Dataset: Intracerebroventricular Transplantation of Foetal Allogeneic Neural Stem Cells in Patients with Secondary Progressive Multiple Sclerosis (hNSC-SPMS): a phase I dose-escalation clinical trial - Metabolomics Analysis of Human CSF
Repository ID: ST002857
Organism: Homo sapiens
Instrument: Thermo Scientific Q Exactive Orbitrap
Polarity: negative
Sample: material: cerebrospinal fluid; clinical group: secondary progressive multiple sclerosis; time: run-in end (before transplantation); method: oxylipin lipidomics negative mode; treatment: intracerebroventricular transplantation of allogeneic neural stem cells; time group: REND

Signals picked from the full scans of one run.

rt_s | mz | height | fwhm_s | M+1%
386 | 155.090 | 2.1e4 | 14 | -
387 | 258.135 | 2.1e4 | 23 | -
387 | 224.129 | 2.1e4 | 26 | -
389 | 122.011 | 2.2e4 | 18 | -
389 | 220.072 | 2.3e4 | 48 | -
390 | 132.032 | 2.3e4 | 11 | -
390 | 119.043 | 2.1e4 | 3 | -
390 | 231.114 | 2.1e4 | 9 | -
390 | 233.129 | 2.1e4 | 3 | -
390 | 120.008 | 2.1e4 | 8 | -
391 | 219.077 | 2.4e4 | 17 | -
392 | 239.104 | 2.1e4 | 14 | -
392 | 210.066 | 2.1e4 | 11 | -
393 | 224.032 | 5.7e4 | 6 | -
395 | 228.078 | 2.1e4 | 13 | -
395 | 273.136 | 2.4e4 | 59 | -
395 | 201.066 | 2.1e4 | 20 | -
397 | 222.078 | 2.3e4 | 8 | -
397 | 184.087 | 2.4e4 | 31 | -
397 | 263.151 | 2.3e4 | 55 | -
397 | 241.063 | 2.2e4 | 13 | -
397 | 174.041 | 2.2e4 | 15 | -
397 | 209.083 | 2.2e4 | 10 | -
398 | 205.061 | 2.4e4 | 38 | -
398 | 229.073 | 2.4e4 | 20 | -
398 | 142.015 | 2.2e4 | 5 | -
398 | 177.041 | 2.1e4 | 5 | -
398 | 176.071 | 2.1e4 | 7 | -
398 | 226.119 | 2.1e4 | 7 | -
399 | 223.073 | 2.1e4 | 20 | -
399 | 219.077 | 2.1e4 | 18 | -
399 | 340.204 | 2.4e4 | 10 | -
400 | 224.032 | 5.1e4 | 12 | -
401 | 265.156 | 2.1e4 | 7 | -
403 | 202.073 | 2.3e4 | 14 | -
403 | 160.039 | 2.2e4 | 4 | -
403 | 196.051 | 2.1e4 | 5 | -
403 | 215.057 | 2.1e4 | 10 | -
403 | 214.062 | 2.1e4 | 8 | -
403 | 228.078 | 2.1e4 | 11 | -
411 | 146.938 | 2.4e4 | 9 | -
